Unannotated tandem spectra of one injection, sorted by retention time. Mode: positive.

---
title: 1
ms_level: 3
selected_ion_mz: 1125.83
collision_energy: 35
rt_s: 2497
Mz: [623.516, 632.219, 805.959, 840.228, 883.616, 884.513, 997.609, 1005.159, 1025.517, 1026.237, 1053.113, 1061.296, 1080.531, 1099.517]
intensity: [76.2, 39.3, 63.5, 38.3, 90.7, 82.0, 31.7, 78.8, 100.0, 42.0, 75.2, 48.5, 31.5, 33.4]

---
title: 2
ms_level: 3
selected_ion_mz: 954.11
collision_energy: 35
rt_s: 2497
Mz: [726.739, 804.376, 852.234, 858.228, 861.177, 867.357, 881.285, 883.395, 887.291, 889.145, 895.383, 910.878, 921.174, 928.579]
intensity: [17.6, 19.3, 33.1, 27.5, 42.5, 26.4, 79.2, 43.3, 39.2, 40.0, 23.3, 100.0, 51.5, 38.9]

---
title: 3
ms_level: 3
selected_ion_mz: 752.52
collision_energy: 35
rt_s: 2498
Mz: [466.724, 537.836, 665.975, 698.130, 698.959, 700.040, 715.903, 721.438]
intensity: [5.8, 3.7, 16.7, 55.2, 19.6, 3.9, 100.0, 2.3]

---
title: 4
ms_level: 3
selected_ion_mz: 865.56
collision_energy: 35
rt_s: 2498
Mz: [594.692, 618.504, 636.567, 638.550, 717.417, 734.730, 735.453, 752.540, 812.545, 830.463, 831.518, 837.588, 847.560, 848.544]
intensity: [4.4, 6.2, 4.9, 10.4, 5.7, 6.0, 4.3, 21.6, 13.1, 86.4, 8.2, 29.7, 67.8, 100.0]

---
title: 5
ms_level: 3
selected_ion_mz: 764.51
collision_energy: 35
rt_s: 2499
Mz: [308.241, 391.350, 457.545, 537.560, 635.602, 651.577, 702.390, 712.507, 720.607, 729.455, 730.536, 736.596, 746.494, 747.504]
intensity: [6.0, 7.8, 4.5, 5.4, 8.7, 10.1, 7.8, 7.6, 8.0, 37.1, 15.9, 58.1, 100.0, 27.9]

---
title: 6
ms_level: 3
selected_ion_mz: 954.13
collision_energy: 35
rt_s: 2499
Mz: [827.158, 828.582, 844.636, 867.495, 873.078, 875.452, 877.184, 882.953, 887.519, 907.068, 911.226, 916.203, 921.218, 929.153]
intensity: [12.3, 18.5, 12.2, 54.2, 14.3, 14.2, 14.4, 36.7, 100.0, 20.0, 24.1, 14.2, 29.0, 12.6]

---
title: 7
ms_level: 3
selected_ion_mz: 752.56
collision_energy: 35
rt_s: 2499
Mz: [419.990, 529.455, 547.986, 665.961, 698.918, 701.022, 715.848, 717.039, 720.604]
intensity: [7.1, 5.9, 8.1, 35.7, 12.5, 12.7, 100.0, 7.9, 34.0]

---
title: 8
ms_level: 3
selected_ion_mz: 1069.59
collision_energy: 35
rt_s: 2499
Mz: [424.211, 493.445, 495.259, 521.184, 623.306, 684.294, 727.332, 755.467, 786.321, 809.530, 883.479, 1051.492]
intensity: [5.0, 2.0, 16.7, 4.4, 24.8, 6.9, 3.7, 71.2, 9.6, 10.6, 100.0, 3.8]

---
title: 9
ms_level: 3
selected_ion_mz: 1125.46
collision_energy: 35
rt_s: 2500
Mz: [623.556, 718.160, 751.884, 755.554, 868.511, 883.526, 884.180, 913.579, 988.018, 1017.142, 1047.265, 1050.544, 1053.379, 1061.425]
intensity: [20.2, 28.8, 68.8, 100.0, 29.9, 47.9, 51.4, 45.1, 18.4, 26.6, 42.3, 25.8, 29.2, 23.4]

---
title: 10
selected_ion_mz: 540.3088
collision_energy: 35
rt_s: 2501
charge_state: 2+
Mz: [215.140, 228.029, 316.215, 417.879, 481.667, 507.386, 518.391, 527.327, 531.369, 755.459, 764.518, 834.526, 852.568, 865.510]
intensity: [15.5, 16.9, 28.5, 9.7, 15.3, 19.1, 10.8, 11.6, 44.4, 7.8, 76.7, 37.0, 36.4, 100.0]

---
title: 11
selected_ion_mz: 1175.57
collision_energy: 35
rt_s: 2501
Mz: [577.356, 984.322, 1021.117, 1029.627, 1045.938, 1100.134, 1102.340, 1103.478, 1104.177, 1126.506, 1142.770, 1143.471]
intensity: [3.5, 3.7, 3.2, 17.1, 3.8, 2.7, 100.0, 5.0, 2.3, 19.0, 4.2, 2.1]

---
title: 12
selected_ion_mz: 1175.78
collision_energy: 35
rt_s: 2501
Mz: [577.228, 690.380, 968.455, 989.166, 1021.158, 1029.751, 1046.203, 1061.949, 1088.799, 1100.263, 1102.524, 1103.947, 1126.450, 1142.707]
intensity: [10.9, 5.1, 4.0, 13.1, 8.4, 11.9, 4.2, 6.8, 8.1, 5.7, 100.0, 4.5, 22.0, 12.5]

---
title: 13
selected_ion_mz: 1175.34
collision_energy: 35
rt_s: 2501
Mz: [690.429, 828.352, 928.388, 988.952, 1025.031, 1040.998, 1048.272, 1062.168, 1088.741, 1102.273, 1105.191, 1134.170, 1144.643, 1156.942]
intensity: [3.7, 2.6, 6.2, 9.5, 11.2, 10.0, 2.3, 7.8, 4.4, 100.0, 2.2, 4.1, 3.0, 6.1]

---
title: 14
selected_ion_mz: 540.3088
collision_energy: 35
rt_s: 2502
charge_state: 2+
Mz: [215.179, 228.018, 316.208, 472.800, 507.403, 531.425, 764.448, 765.459, 834.551, 835.580, 852.530, 853.477, 865.478, 866.519]
intensity: [18.2, 22.7, 46.7, 11.5, 20.9, 90.8, 94.1, 26.0, 31.6, 17.1, 38.1, 13.0, 100.0, 30.3]

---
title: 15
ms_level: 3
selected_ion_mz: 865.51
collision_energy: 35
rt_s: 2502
Mz: [594.326, 620.388, 638.557, 717.425, 734.462, 752.463, 768.696, 812.364, 821.585, 829.411, 830.489, 837.522, 847.604, 848.476]
intensity: [13.4, 9.0, 32.1, 9.4, 10.1, 18.0, 7.7, 20.0, 11.0, 15.4, 92.1, 34.6, 100.0, 87.3]

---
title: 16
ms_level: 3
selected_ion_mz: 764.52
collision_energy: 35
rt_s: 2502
Mz: [409.331, 536.654, 537.450, 634.434, 635.546, 649.915, 651.240, 712.395, 720.579, 729.514, 730.588, 736.633, 746.511, 747.544]
intensity: [6.5, 7.0, 4.0, 8.5, 5.0, 3.7, 14.6, 10.1, 8.3, 21.5, 15.6, 39.4, 100.0, 32.0]

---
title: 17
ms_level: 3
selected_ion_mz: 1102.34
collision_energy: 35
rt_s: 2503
Mz: [957.326, 1029.435, 1053.122]
intensity: [18.8, 100.0, 49.8]

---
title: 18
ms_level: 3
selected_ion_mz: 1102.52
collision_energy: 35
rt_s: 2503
Mz: [369.692]
intensity: [100.0]

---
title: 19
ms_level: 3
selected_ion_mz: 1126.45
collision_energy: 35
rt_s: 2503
Mz: [716.710, 779.269, 814.309, 1058.765]
intensity: [28.5, 9.1, 4.2, 100.0]

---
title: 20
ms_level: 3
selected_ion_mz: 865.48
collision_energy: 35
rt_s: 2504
Mz: [537.413, 620.713, 638.384, 718.535, 736.415, 752.473, 812.526, 821.413, 829.786, 830.464, 831.422, 837.580, 847.621, 848.551]
intensity: [4.8, 4.9, 28.5, 5.1, 4.5, 17.1, 10.3, 5.9, 10.1, 58.0, 6.0, 46.5, 85.4, 100.0]

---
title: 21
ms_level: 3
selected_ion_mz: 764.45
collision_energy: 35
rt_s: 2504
Mz: [344.336, 517.993, 537.332, 634.452, 650.890, 651.560, 703.944, 712.565, 719.978, 720.704, 729.433, 736.511, 746.572, 747.624]
intensity: [6.0, 6.2, 14.1, 11.0, 10.1, 15.5, 7.5, 13.2, 7.8, 12.5, 44.4, 66.3, 100.0, 20.1]

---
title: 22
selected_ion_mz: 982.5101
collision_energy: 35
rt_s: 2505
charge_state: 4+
Mz: [867.035, 915.985, 948.008, 953.753, 1040.445, 1069.509, 1127.268, 1181.484, 1205.168, 1247.937, 1429.750, 1430.516, 1560.132, 1988.077]
intensity: [21.2, 36.3, 26.4, 87.1, 24.7, 45.3, 43.5, 15.9, 75.1, 100.0, 20.9, 16.8, 15.8, 15.9]

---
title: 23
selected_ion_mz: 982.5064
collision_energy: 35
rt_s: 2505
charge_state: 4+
Mz: [916.034, 947.824, 953.635, 1040.289, 1069.542, 1126.969, 1205.147, 1247.782, 1429.904, 1929.123, 1969.749, 1982.517, 1990.354, 1997.340]
intensity: [20.8, 19.0, 69.0, 21.1, 43.4, 20.8, 79.4, 100.0, 26.9, 34.2, 50.6, 33.4, 19.2, 16.1]

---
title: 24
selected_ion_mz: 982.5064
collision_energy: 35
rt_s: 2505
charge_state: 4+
Mz: [916.233, 948.054, 953.812, 1040.394, 1069.533, 1127.264, 1181.726, 1205.310, 1248.035, 1430.347, 1560.133, 1909.304, 1974.814, 1995.024]
intensity: [28.7, 22.0, 66.2, 18.8, 29.9, 35.0, 22.1, 57.9, 100.0, 23.2, 14.0, 11.5, 19.1, 11.8]

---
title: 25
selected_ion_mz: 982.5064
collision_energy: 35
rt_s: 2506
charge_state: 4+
Mz: [867.161, 916.177, 948.096, 954.016, 1040.701, 1069.497, 1070.552, 1127.233, 1181.473, 1205.358, 1247.639, 1248.288, 1430.098, 1995.326]
intensity: [16.4, 52.2, 31.9, 94.1, 29.6, 40.6, 15.9, 46.1, 20.0, 94.9, 30.7, 100.0, 22.3, 16.5]

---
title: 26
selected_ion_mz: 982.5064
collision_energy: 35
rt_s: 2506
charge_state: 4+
Mz: [953.615, 1205.168, 1247.717, 1939.074, 1944.948, 1948.656, 1950.496, 1956.091, 1961.923, 1976.990, 1981.441, 1983.964, 1986.611, 1998.678]
intensity: [18.7, 16.3, 26.6, 20.0, 35.5, 19.8, 18.2, 47.9, 22.1, 100.0, 12.8, 14.1, 19.2, 85.2]

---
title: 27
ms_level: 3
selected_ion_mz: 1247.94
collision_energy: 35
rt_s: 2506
Mz: [755.216, 883.422, 996.487, 1040.481, 1065.486, 1110.975, 1118.125, 1121.729, 1170.589, 1193.310, 1199.151, 1199.868, 1201.890, 1205.148]
intensity: [18.8, 49.8, 24.9, 22.4, 19.5, 13.2, 16.6, 43.8, 19.4, 38.7, 38.8, 43.1, 13.5, 100.0]

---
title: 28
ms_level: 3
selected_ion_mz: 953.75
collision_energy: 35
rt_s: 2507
Mz: [714.531, 729.943, 777.358, 795.395, 814.054, 820.985, 857.100, 861.001, 887.621, 899.388, 924.605, 928.505, 936.286, 938.884]
intensity: [27.3, 30.0, 31.8, 43.0, 32.9, 32.9, 27.5, 34.9, 30.9, 100.0, 28.3, 46.4, 42.6, 47.8]

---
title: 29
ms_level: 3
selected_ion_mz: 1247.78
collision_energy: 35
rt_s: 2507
Mz: [495.371, 694.462, 883.321, 924.676, 996.521, 1061.240, 1121.485, 1143.352, 1172.014, 1178.743, 1181.243, 1195.734, 1199.122, 1204.995]
intensity: [12.5, 14.0, 29.8, 7.7, 9.9, 14.6, 28.2, 10.4, 7.7, 10.8, 16.2, 10.5, 15.5, 100.0]

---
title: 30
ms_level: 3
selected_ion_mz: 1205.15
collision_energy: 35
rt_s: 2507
Mz: [667.721, 732.870, 801.995, 1014.445, 1032.729, 1063.361, 1087.167, 1089.234, 1105.552, 1109.909, 1124.299, 1125.177, 1161.477, 1167.367]
intensity: [46.3, 25.7, 41.4, 40.5, 30.3, 97.2, 63.1, 97.9, 42.7, 29.6, 66.8, 88.6, 54.9, 100.0]

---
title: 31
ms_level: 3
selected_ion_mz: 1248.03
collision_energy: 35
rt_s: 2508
Mz: [755.305, 811.051, 883.550, 996.532, 1038.755, 1065.031, 1118.704, 1121.693, 1151.239, 1171.268, 1181.070, 1183.401, 1201.588, 1205.140]
intensity: [16.0, 21.7, 26.0, 26.6, 18.2, 24.0, 19.2, 37.3, 17.7, 17.7, 37.6, 21.6, 19.3, 100.0]

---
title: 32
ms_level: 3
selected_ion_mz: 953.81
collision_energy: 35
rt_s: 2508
Mz: [656.593, 784.287, 796.628, 849.402, 878.779, 887.662, 893.555, 895.572, 899.473, 905.108, 916.249, 936.656, 941.254, 942.408]
intensity: [31.3, 40.6, 49.2, 31.3, 47.6, 35.1, 30.1, 30.5, 100.0, 31.9, 46.5, 38.2, 35.3, 53.9]

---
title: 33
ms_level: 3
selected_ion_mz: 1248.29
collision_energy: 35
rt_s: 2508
Mz: [495.222, 623.604, 883.422, 954.028, 973.337, 996.518, 1118.977, 1121.941, 1143.789, 1175.762, 1181.837, 1199.792, 1205.361, 1206.656]
intensity: [12.7, 15.3, 19.9, 12.5, 13.7, 12.8, 10.7, 23.0, 11.2, 14.6, 16.3, 25.7, 100.0, 14.9]

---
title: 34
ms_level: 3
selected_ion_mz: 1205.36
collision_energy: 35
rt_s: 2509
Mz: [695.473, 958.561, 977.652, 991.298, 1024.286, 1064.603, 1078.783, 1090.659, 1125.247, 1134.380, 1161.585, 1162.664, 1167.437, 1184.365]
intensity: [17.3, 22.3, 17.6, 22.3, 20.8, 25.1, 17.0, 21.6, 26.8, 21.2, 35.0, 18.1, 100.0, 26.6]

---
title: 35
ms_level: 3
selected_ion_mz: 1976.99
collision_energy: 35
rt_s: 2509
Mz: [1752.915, 1840.655, 1900.730, 1910.859, 1928.358, 1941.319, 1943.298, 1953.011, 1957.222, 1958.357, 1960.314, 1965.071, 1968.811, 1970.136]
intensity: [19.2, 18.4, 15.4, 18.8, 19.6, 14.4, 24.9, 25.5, 28.7, 20.3, 100.0, 19.6, 64.1, 38.6]

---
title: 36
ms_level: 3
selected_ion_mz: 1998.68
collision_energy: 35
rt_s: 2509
Mz: [1861.830, 1909.189, 1921.040, 1922.284, 1923.219, 1946.102, 1956.633, 1975.597, 1976.333, 1977.997, 1979.098, 1982.189, 1990.625, 1993.049]
intensity: [14.4, 8.4, 7.6, 19.0, 5.3, 17.5, 6.8, 35.4, 59.8, 5.4, 5.7, 22.1, 100.0, 5.7]

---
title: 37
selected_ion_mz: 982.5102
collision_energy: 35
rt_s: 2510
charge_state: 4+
Mz: [867.015, 916.012, 947.874, 953.713, 1040.486, 1069.529, 1127.181, 1181.443, 1205.215, 1247.933, 1429.948, 1938.843, 1989.984, 1999.283]
intensity: [11.9, 27.4, 19.9, 60.4, 23.9, 29.5, 28.9, 21.2, 66.1, 100.0, 16.9, 24.1, 54.3, 12.9]

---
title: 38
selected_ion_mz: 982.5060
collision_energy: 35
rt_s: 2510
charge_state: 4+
Mz: [809.449, 866.829, 915.881, 953.621, 1040.320, 1069.496, 1127.116, 1181.440, 1205.027, 1247.676, 1429.792, 1559.771, 1994.256, 1997.272]
intensity: [15.8, 16.2, 37.0, 93.7, 22.5, 48.4, 31.3, 20.8, 68.2, 100.0, 26.7, 18.6, 15.5, 20.7]

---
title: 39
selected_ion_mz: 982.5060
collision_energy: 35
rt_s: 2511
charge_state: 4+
Mz: [867.008, 916.188, 948.183, 953.806, 1040.451, 1069.496, 1070.607, 1121.681, 1127.259, 1181.796, 1199.584, 1205.361, 1248.035, 1430.100]
intensity: [10.2, 26.4, 12.2, 52.1, 17.7, 26.1, 9.7, 10.4, 30.1, 17.5, 8.4, 63.7, 100.0, 20.2]

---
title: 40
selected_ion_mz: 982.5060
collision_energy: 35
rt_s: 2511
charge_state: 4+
Mz: [916.167, 948.167, 953.946, 1040.565, 1069.536, 1070.569, 1127.451, 1181.666, 1205.195, 1205.817, 1247.642, 1248.277, 1430.145, 1560.447]
intensity: [32.8, 16.2, 83.8, 25.8, 26.7, 13.5, 33.2, 22.5, 45.4, 32.0, 12.0, 100.0, 18.8, 12.8]

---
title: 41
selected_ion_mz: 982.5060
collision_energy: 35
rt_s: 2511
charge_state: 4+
Mz: [1913.446, 1931.688, 1952.277, 1961.960, 1967.189, 1968.854, 1974.956, 1980.619, 1983.379, 1985.231, 1992.047, 1994.354, 1995.286, 1996.496]
intensity: [19.2, 47.8, 16.6, 27.3, 19.0, 17.0, 19.4, 22.3, 34.4, 55.8, 54.3, 19.8, 76.0, 100.0]

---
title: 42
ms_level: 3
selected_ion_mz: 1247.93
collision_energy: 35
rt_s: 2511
Mz: [883.387, 973.272, 1061.201, 1121.842, 1167.802, 1172.007, 1175.899, 1181.626, 1190.266, 1193.608, 1195.938, 1199.402, 1205.268, 1227.264]
intensity: [45.1, 14.3, 13.9, 14.7, 15.1, 22.9, 12.0, 18.9, 20.4, 18.3, 31.2, 14.2, 100.0, 13.2]

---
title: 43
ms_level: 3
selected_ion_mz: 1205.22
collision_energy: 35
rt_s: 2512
Mz: [438.318, 675.563, 843.490, 998.292, 999.173, 1030.854, 1075.990, 1079.536, 1107.603, 1112.792, 1124.092, 1155.926, 1171.930, 1190.446]
intensity: [45.8, 39.0, 46.7, 36.1, 27.5, 30.7, 61.5, 39.9, 32.3, 76.0, 58.2, 95.0, 50.7, 100.0]

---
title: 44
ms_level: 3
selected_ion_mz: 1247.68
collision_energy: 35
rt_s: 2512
Mz: [623.233, 755.151, 883.523, 898.323, 909.044, 958.368, 996.967, 1090.737, 1135.625, 1161.740, 1181.151, 1195.615, 1199.211, 1205.024]
intensity: [11.1, 7.6, 16.8, 5.9, 7.7, 5.8, 21.7, 11.4, 8.3, 8.5, 17.0, 32.7, 59.5, 100.0]

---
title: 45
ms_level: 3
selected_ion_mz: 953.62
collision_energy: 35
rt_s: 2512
Mz: [531.119, 532.213, 608.328, 745.135, 756.844, 771.308, 784.651, 861.353, 884.502, 899.366, 910.061, 915.980, 938.800, 941.976]
intensity: [19.1, 24.3, 24.0, 20.2, 26.4, 16.1, 19.2, 22.5, 19.0, 55.8, 76.6, 100.0, 23.3, 34.9]

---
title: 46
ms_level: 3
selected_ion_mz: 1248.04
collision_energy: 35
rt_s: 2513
Mz: [874.646, 883.396, 996.678, 1008.979, 1065.219, 1095.126, 1121.981, 1125.722, 1171.813, 1178.663, 1181.343, 1199.670, 1205.239, 1206.319]
intensity: [13.0, 40.1, 39.0, 22.4, 20.0, 27.1, 16.2, 26.0, 13.5, 16.2, 39.8, 33.8, 100.0, 24.0]

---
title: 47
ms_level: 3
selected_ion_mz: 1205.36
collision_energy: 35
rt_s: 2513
Mz: [504.025, 646.640, 758.605, 929.802, 955.031, 998.100, 1116.843, 1118.633, 1122.202, 1125.812, 1136.311, 1157.852, 1161.801, 1188.429]
intensity: [53.5, 69.1, 54.9, 78.8, 56.7, 65.4, 65.6, 100.0, 88.4, 61.4, 53.5, 91.4, 62.4, 91.0]

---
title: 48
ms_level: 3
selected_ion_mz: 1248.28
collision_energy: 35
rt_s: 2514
Mz: [622.769, 623.611, 755.702, 756.665, 883.332, 884.105, 973.436, 1065.666, 1121.330, 1122.192, 1164.729, 1181.754, 1199.371, 1205.351]
intensity: [13.4, 19.7, 14.1, 18.2, 24.8, 22.9, 40.2, 14.0, 27.4, 19.6, 18.9, 29.2, 40.2, 100.0]

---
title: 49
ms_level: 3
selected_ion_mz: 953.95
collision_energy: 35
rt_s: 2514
Mz: [603.609, 686.582, 750.217, 795.264, 881.772, 883.232, 899.447, 910.113, 910.721, 916.112, 919.923, 932.997, 936.557, 942.200]
intensity: [24.9, 21.8, 25.3, 30.1, 26.7, 26.9, 64.3, 45.1, 57.9, 100.0, 22.7, 24.2, 50.6, 51.3]

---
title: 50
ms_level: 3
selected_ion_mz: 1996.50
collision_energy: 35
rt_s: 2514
Mz: [1858.414, 1928.338, 1952.427, 1957.844, 1961.953, 1963.299, 1966.005, 1967.466, 1976.093, 1977.352, 1980.572, 1986.305, 1989.911, 1993.190]
intensity: [39.2, 33.4, 100.0, 23.0, 51.4, 35.0, 72.3, 85.7, 34.1, 23.2, 59.0, 64.1, 33.9, 99.7]

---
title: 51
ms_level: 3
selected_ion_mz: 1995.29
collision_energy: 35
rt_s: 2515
Mz: [1815.628, 1927.824, 1935.113, 1947.060, 1952.322, 1957.579, 1965.776, 1967.411, 1969.100, 1972.043, 1973.902, 1988.387, 1990.402, 1992.541]
intensity: [9.9, 68.2, 13.5, 37.4, 10.4, 7.4, 22.0, 8.8, 13.5, 20.7, 12.6, 10.1, 100.0, 10.7]

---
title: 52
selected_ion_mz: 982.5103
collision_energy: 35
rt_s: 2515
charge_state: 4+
Mz: [916.105, 947.964, 953.750, 1040.413, 1069.535, 1127.126, 1181.557, 1205.181, 1247.932, 1560.035, 1964.111, 1979.617, 1990.475, 1996.160]
intensity: [29.0, 13.4, 75.3, 30.2, 34.7, 42.8, 20.0, 72.5, 100.0, 13.7, 16.2, 43.8, 16.2, 14.1]

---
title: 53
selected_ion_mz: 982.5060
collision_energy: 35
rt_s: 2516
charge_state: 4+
Mz: [916.043, 953.606, 1040.170, 1069.569, 1126.990, 1205.082, 1247.719, 1429.978, 1946.446, 1964.605, 1973.174, 1977.455, 1993.550, 1998.220]
intensity: [30.3, 43.9, 21.8, 24.8, 23.5, 56.4, 67.5, 26.0, 15.7, 42.2, 53.5, 30.2, 100.0, 27.6]

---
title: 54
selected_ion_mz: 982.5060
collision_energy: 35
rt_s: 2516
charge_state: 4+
Mz: [809.545, 916.149, 948.359, 953.820, 1040.420, 1069.575, 1127.241, 1181.713, 1199.543, 1205.344, 1248.048, 1430.072, 1984.513, 1991.644]
intensity: [13.0, 30.7, 12.6, 69.6, 13.9, 27.3, 34.1, 21.5, 11.1, 63.3, 100.0, 25.4, 11.7, 37.0]

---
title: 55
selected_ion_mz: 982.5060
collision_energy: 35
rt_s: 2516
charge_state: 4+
Mz: [916.228, 948.113, 953.875, 1040.951, 1069.561, 1127.453, 1181.700, 1204.922, 1205.541, 1248.147, 1430.364, 1969.852, 1995.029, 1996.040]
intensity: [31.6, 18.0, 73.3, 12.7, 30.8, 34.2, 19.6, 13.0, 46.9, 100.0, 14.6, 15.6, 19.6, 11.9]

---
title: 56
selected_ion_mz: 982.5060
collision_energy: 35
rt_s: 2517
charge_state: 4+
Mz: [915.859, 953.550, 1069.560, 1204.931, 1247.646, 1923.839, 1944.925, 1950.499, 1972.337, 1988.473, 1989.669, 1990.757, 1996.286, 1997.368]
intensity: [4.0, 7.8, 4.7, 5.3, 7.9, 8.5, 7.2, 7.2, 10.6, 10.9, 13.1, 100.0, 6.7, 17.6]

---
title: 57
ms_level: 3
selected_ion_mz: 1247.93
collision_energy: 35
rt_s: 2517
Mz: [578.089, 623.258, 726.158, 748.155, 755.270, 883.634, 1073.633, 1112.541, 1136.527, 1161.578, 1181.468, 1195.848, 1199.267, 1205.258]
intensity: [21.9, 15.4, 6.8, 6.6, 14.4, 13.7, 12.0, 18.5, 16.5, 27.0, 26.6, 23.7, 22.3, 100.0]

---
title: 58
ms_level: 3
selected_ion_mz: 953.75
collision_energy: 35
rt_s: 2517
Mz: [587.480, 758.849, 771.549, 777.440, 812.789, 848.009, 863.711, 875.341, 877.797, 885.138, 893.760, 899.398, 936.172, 942.285]
intensity: [40.6, 71.8, 100.0, 66.2, 63.0, 48.9, 48.9, 43.4, 72.7, 34.6, 83.7, 52.1, 73.0, 52.9]

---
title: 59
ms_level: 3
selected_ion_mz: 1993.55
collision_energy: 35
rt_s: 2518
Mz: [1918.769, 1923.506, 1941.791, 1943.219, 1950.393, 1964.541, 1966.417, 1970.427, 1974.016, 1975.653, 1979.092, 1984.442, 1987.936, 1990.259]
intensity: [14.4, 9.7, 43.9, 17.1, 11.8, 13.1, 34.5, 76.1, 15.5, 17.6, 44.7, 100.0, 17.1, 11.1]

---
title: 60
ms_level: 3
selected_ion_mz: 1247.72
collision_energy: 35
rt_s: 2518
Mz: [754.875, 875.083, 883.631, 914.514, 974.402, 1002.487, 1029.853, 1062.998, 1064.984, 1072.506, 1189.249, 1195.852, 1205.026, 1207.466]
intensity: [38.1, 13.3, 28.3, 10.4, 11.0, 13.2, 16.5, 31.5, 17.4, 15.9, 10.9, 23.2, 100.0, 13.0]

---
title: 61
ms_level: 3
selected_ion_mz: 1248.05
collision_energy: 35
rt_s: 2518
Mz: [623.494, 883.434, 1009.403, 1061.885, 1100.999, 1121.697, 1127.565, 1158.301, 1166.620, 1175.328, 1181.291, 1193.530, 1199.561, 1205.226]
intensity: [11.9, 18.7, 11.7, 13.3, 12.2, 31.8, 18.2, 13.2, 12.5, 36.8, 16.0, 16.9, 27.2, 100.0]

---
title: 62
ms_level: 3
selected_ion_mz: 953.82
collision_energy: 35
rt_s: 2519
Mz: [638.501, 697.067, 795.751, 805.758, 857.660, 861.959, 887.760, 889.372, 904.654, 906.367, 910.294, 915.934, 918.638, 922.992]
intensity: [49.1, 57.6, 64.0, 46.1, 56.2, 39.4, 93.6, 38.2, 61.7, 38.2, 44.3, 55.9, 74.0, 100.0]

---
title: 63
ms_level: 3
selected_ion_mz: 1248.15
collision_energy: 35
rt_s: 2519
Mz: [883.707, 884.753, 924.347, 973.258, 1008.579, 1065.820, 1122.758, 1147.167, 1173.539, 1181.703, 1197.087, 1198.856, 1199.555, 1205.543]
intensity: [100.0, 31.7, 21.5, 37.7, 41.3, 31.9, 56.9, 19.9, 37.2, 58.8, 19.6, 44.4, 28.7, 54.1]

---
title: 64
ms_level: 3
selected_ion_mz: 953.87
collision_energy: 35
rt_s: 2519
Mz: [738.602, 740.383, 790.946, 823.443, 828.109, 861.419, 867.044, 882.941, 899.617, 907.271, 910.482, 916.083, 938.898, 941.918]
intensity: [22.4, 14.3, 14.6, 28.2, 14.4, 25.3, 15.7, 12.0, 100.0, 28.8, 25.0, 72.2, 22.3, 13.7]

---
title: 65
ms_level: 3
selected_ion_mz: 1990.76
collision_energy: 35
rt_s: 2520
Mz: [1895.743, 1903.994, 1920.518, 1932.216, 1944.305, 1950.002, 1953.550, 1963.796, 1968.559, 1975.237, 1981.078, 1984.441, 1985.463, 1988.159]
intensity: [21.3, 27.9, 23.0, 43.3, 25.1, 100.0, 23.0, 43.1, 26.2, 22.2, 38.9, 30.3, 21.9, 41.8]

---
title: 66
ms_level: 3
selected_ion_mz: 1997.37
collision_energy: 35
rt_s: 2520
Mz: [1911.465, 1912.418, 1925.738, 1940.276, 1959.312, 1960.430, 1964.442, 1965.729, 1966.827, 1972.758, 1974.250, 1977.781, 1978.749, 1991.466]
intensity: [14.7, 50.8, 58.0, 89.3, 18.4, 34.8, 18.5, 71.7, 36.8, 22.2, 16.1, 29.1, 20.4, 100.0]

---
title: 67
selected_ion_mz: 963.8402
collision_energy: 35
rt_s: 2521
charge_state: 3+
Mz: [809.469, 902.423, 911.144, 1041.230, 1069.545, 1070.568, 1171.345, 1182.646, 1252.953, 1288.357, 1352.147, 1352.757, 1987.171, 1993.819]
intensity: [34.6, 34.7, 82.5, 62.2, 100.0, 34.5, 43.2, 33.2, 43.4, 90.7, 54.7, 92.2, 28.5, 37.8]

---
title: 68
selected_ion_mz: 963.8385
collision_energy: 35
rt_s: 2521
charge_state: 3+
Mz: [809.476, 854.779, 902.465, 911.290, 1041.102, 1069.538, 1070.614, 1171.288, 1182.638, 1288.109, 1288.841, 1352.141, 1352.870, 1991.522]
intensity: [35.7, 28.7, 25.6, 60.9, 28.0, 93.4, 31.1, 29.8, 27.0, 31.0, 60.2, 29.4, 100.0, 54.0]

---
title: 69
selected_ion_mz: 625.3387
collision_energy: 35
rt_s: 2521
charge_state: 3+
Mz: [279.155, 509.095, 532.851, 572.535, 581.842, 583.132, 594.082, 688.432, 698.939, 699.597, 763.177, 798.751, 872.293, 1862.989]
intensity: [2.4, 3.5, 39.2, 4.9, 58.3, 2.3, 9.7, 3.1, 4.3, 3.6, 20.0, 100.0, 78.7, 12.1]

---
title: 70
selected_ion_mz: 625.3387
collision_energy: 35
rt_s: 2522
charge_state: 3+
Mz: [279.238, 532.713, 572.520, 581.797, 594.098, 688.452, 699.091, 763.114, 798.605, 872.067, 872.707]
intensity: [3.4, 34.5, 5.1, 52.5, 7.7, 2.8, 8.0, 21.9, 100.0, 69.0, 22.4]

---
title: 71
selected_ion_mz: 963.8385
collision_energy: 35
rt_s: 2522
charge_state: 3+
Mz: [809.462, 902.488, 911.115, 1032.444, 1041.098, 1069.491, 1171.114, 1182.680, 1288.195, 1352.256, 1982.603, 1993.333, 1995.979, 1998.922]
intensity: [32.8, 28.1, 46.2, 18.9, 43.3, 83.1, 32.5, 22.9, 63.3, 100.0, 19.8, 21.2, 52.5, 19.9]

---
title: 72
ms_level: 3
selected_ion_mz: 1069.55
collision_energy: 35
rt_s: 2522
Mz: [422.181, 424.134, 467.235, 495.262, 623.414, 656.392, 684.315, 727.455, 755.466, 809.599, 819.427, 883.581]
intensity: [2.6, 3.2, 6.3, 15.1, 31.0, 8.6, 15.7, 5.0, 55.8, 10.5, 2.4, 100.0]

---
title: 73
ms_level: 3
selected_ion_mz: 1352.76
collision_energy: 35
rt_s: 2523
Mz: [623.270, 693.633, 883.496, 907.746, 996.730, 1113.447, 1125.012, 1143.493, 1171.282, 1204.437, 1279.682, 1280.322, 1288.613, 1319.089]
intensity: [28.8, 24.1, 41.0, 23.7, 31.8, 25.2, 21.0, 16.8, 25.1, 32.6, 89.6, 33.3, 100.0, 18.2]

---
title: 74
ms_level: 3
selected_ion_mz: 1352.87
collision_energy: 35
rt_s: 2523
Mz: [552.487, 623.589, 684.366, 883.476, 884.645, 996.673, 1091.342, 1116.644, 1189.264, 1196.319, 1204.763, 1279.973, 1288.506, 1301.323]
intensity: [22.0, 36.8, 37.9, 100.0, 70.8, 36.5, 44.2, 44.1, 32.6, 45.0, 58.5, 92.0, 78.1, 28.5]

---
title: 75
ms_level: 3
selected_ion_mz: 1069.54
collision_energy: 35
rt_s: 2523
Mz: [363.455, 424.179, 495.213, 592.769, 623.243, 656.353, 684.238, 727.227, 737.541, 755.406, 809.538, 882.977, 883.627, 1051.806]
intensity: [2.5, 7.2, 11.0, 4.5, 24.1, 10.0, 8.6, 5.0, 6.8, 56.4, 7.8, 10.0, 100.0, 5.9]

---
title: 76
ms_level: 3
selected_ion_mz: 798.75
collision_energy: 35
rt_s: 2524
Mz: [649.535, 659.799, 668.734, 690.458, 709.978, 733.255, 749.317, 760.771, 763.135, 775.744, 781.391, 784.529, 785.146, 789.671]
intensity: [16.5, 40.9, 100.0, 23.7, 18.4, 28.6, 58.5, 65.5, 17.3, 23.7, 27.1, 47.6, 19.6, 86.9]

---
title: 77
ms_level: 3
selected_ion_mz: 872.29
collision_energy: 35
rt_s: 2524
Mz: [667.477, 732.934, 733.681, 742.385, 808.291, 814.253, 822.811, 823.990, 837.083, 850.354, 853.964, 857.852, 858.633, 863.259]
intensity: [20.2, 34.4, 33.4, 94.1, 39.1, 39.6, 71.4, 23.8, 23.1, 30.3, 28.6, 55.9, 61.1, 100.0]

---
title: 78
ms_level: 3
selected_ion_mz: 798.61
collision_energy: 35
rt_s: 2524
Mz: [649.651, 659.557, 668.574, 685.012, 698.922, 700.545, 733.284, 740.179, 748.937, 753.992, 760.626, 781.182, 784.557, 789.725]
intensity: [40.4, 16.1, 70.4, 31.0, 22.2, 16.6, 22.1, 22.1, 33.0, 24.5, 41.6, 47.4, 55.3, 100.0]

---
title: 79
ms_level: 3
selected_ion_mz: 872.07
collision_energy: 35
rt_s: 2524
Mz: [722.994, 733.084, 742.025, 757.800, 772.524, 806.636, 808.426, 814.331, 822.508, 834.181, 838.249, 855.439, 858.008, 863.128]
intensity: [49.8, 48.1, 100.0, 42.5, 65.5, 56.6, 30.8, 35.5, 98.4, 44.6, 27.1, 49.2, 68.9, 32.5]

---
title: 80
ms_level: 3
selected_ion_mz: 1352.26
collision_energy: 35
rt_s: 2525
Mz: [424.323, 623.236, 755.352, 883.634, 934.465, 996.748, 1031.536, 1084.551, 1088.979, 1149.661, 1204.703, 1244.021, 1252.811, 1288.222]
intensity: [26.9, 27.0, 36.6, 50.2, 18.9, 100.0, 22.4, 43.3, 35.8, 21.3, 53.4, 26.7, 46.3, 79.6]

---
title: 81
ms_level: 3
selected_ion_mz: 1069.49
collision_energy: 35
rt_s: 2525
Mz: [424.168, 495.323, 521.367, 526.479, 613.497, 623.394, 656.393, 658.393, 684.318, 727.083, 755.354, 809.630, 883.449, 884.148]
intensity: [5.9, 25.8, 7.6, 4.3, 5.0, 14.5, 4.0, 3.6, 16.8, 4.6, 58.3, 5.7, 100.0, 5.8]

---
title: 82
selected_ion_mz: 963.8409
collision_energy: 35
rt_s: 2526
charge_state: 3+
Mz: [809.459, 854.722, 902.327, 911.246, 1041.312, 1069.523, 1070.656, 1171.317, 1182.670, 1288.448, 1352.467, 1961.451, 1976.696, 1996.622]
intensity: [27.7, 22.3, 28.9, 72.0, 50.7, 73.7, 20.5, 26.0, 25.4, 62.6, 100.0, 19.1, 23.8, 15.5]

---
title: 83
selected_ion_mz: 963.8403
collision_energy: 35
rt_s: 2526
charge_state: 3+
Mz: [809.515, 902.432, 911.005, 911.607, 1041.361, 1069.551, 1070.583, 1171.133, 1288.449, 1289.241, 1352.481, 1353.268, 1995.479, 1997.321]
intensity: [32.3, 28.3, 47.0, 37.5, 49.8, 93.6, 52.2, 25.5, 62.6, 30.7, 100.0, 32.2, 25.5, 34.3]

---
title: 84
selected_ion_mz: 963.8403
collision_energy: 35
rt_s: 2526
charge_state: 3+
Mz: [809.436, 854.701, 902.284, 911.027, 1041.143, 1069.555, 1171.159, 1182.597, 1252.680, 1288.242, 1352.270, 1831.540, 1960.048, 1974.009]
intensity: [40.3, 20.5, 19.2, 65.8, 36.9, 100.0, 31.6, 26.4, 26.3, 60.4, 82.1, 20.6, 91.6, 34.0]

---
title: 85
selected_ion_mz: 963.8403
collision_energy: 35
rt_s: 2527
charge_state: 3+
Mz: [809.446, 854.761, 911.198, 1041.822, 1069.539, 1070.527, 1171.314, 1253.043, 1288.479, 1352.066, 1352.969, 1923.429, 1957.466, 1970.507]
intensity: [35.5, 29.5, 64.2, 45.0, 73.5, 47.1, 27.8, 27.9, 51.8, 32.6, 100.0, 35.4, 40.5, 57.3]

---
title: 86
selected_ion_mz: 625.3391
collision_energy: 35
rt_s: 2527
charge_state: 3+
Mz: [509.131, 532.852, 572.466, 581.847, 594.004, 613.869, 699.200, 763.241, 779.535, 798.757, 872.326, 873.188]
intensity: [2.4, 37.0, 4.5, 53.2, 8.7, 3.3, 8.1, 19.5, 3.6, 100.0, 85.6, 3.1]

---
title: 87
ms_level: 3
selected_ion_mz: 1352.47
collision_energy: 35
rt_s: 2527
Mz: [608.220, 623.395, 689.517, 696.327, 736.426, 850.691, 883.352, 1081.462, 1110.426, 1143.719, 1156.924, 1204.687, 1253.470, 1279.785]
intensity: [28.3, 20.3, 26.6, 28.3, 23.2, 37.2, 88.9, 27.0, 23.1, 34.2, 23.5, 100.0, 25.4, 49.5]

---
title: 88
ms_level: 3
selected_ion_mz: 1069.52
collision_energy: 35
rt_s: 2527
Mz: [424.345, 467.285, 495.321, 520.990, 585.081, 623.326, 656.330, 684.321, 710.461, 727.217, 755.385, 809.534, 883.534, 972.565]
intensity: [5.7, 4.0, 13.1, 3.2, 3.5, 40.0, 7.1, 14.4, 3.4, 10.9, 67.6, 9.5, 100.0, 2.4]

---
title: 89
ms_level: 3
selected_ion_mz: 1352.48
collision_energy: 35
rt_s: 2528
Mz: [495.129, 826.583, 883.480, 997.030, 1110.615, 1162.630, 1190.382, 1204.505, 1239.816, 1253.602, 1262.365, 1271.986, 1288.205, 1334.847]
intensity: [28.6, 24.8, 100.0, 54.1, 40.3, 32.9, 19.1, 21.5, 24.9, 20.1, 39.8, 30.0, 49.2, 19.1]

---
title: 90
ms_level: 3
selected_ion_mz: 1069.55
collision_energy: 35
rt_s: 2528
Mz: [424.417, 467.393, 493.099, 495.293, 574.629, 623.409, 684.347, 727.442, 755.458, 809.393, 827.305, 883.447, 884.255, 1051.730]
intensity: [4.4, 3.8, 2.4, 7.6, 2.2, 22.0, 18.4, 3.9, 45.4, 12.9, 2.2, 100.0, 2.8, 9.5]

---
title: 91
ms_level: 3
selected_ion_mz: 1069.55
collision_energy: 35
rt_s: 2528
Mz: [424.669, 467.667, 493.341, 495.270, 521.275, 623.545, 656.340, 684.460, 727.378, 755.283, 786.387, 809.275, 883.520, 980.395]
intensity: [3.4, 2.8, 4.2, 17.9, 2.9, 23.8, 5.9, 19.6, 5.3, 57.1, 2.5, 12.5, 100.0, 3.6]

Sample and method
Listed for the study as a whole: food metagenome, blank sample
Instrument: LTQ-FT (Thermo Fisher Scientific)
Sample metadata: organism: food metagenome; food: Yogurt
Dataset: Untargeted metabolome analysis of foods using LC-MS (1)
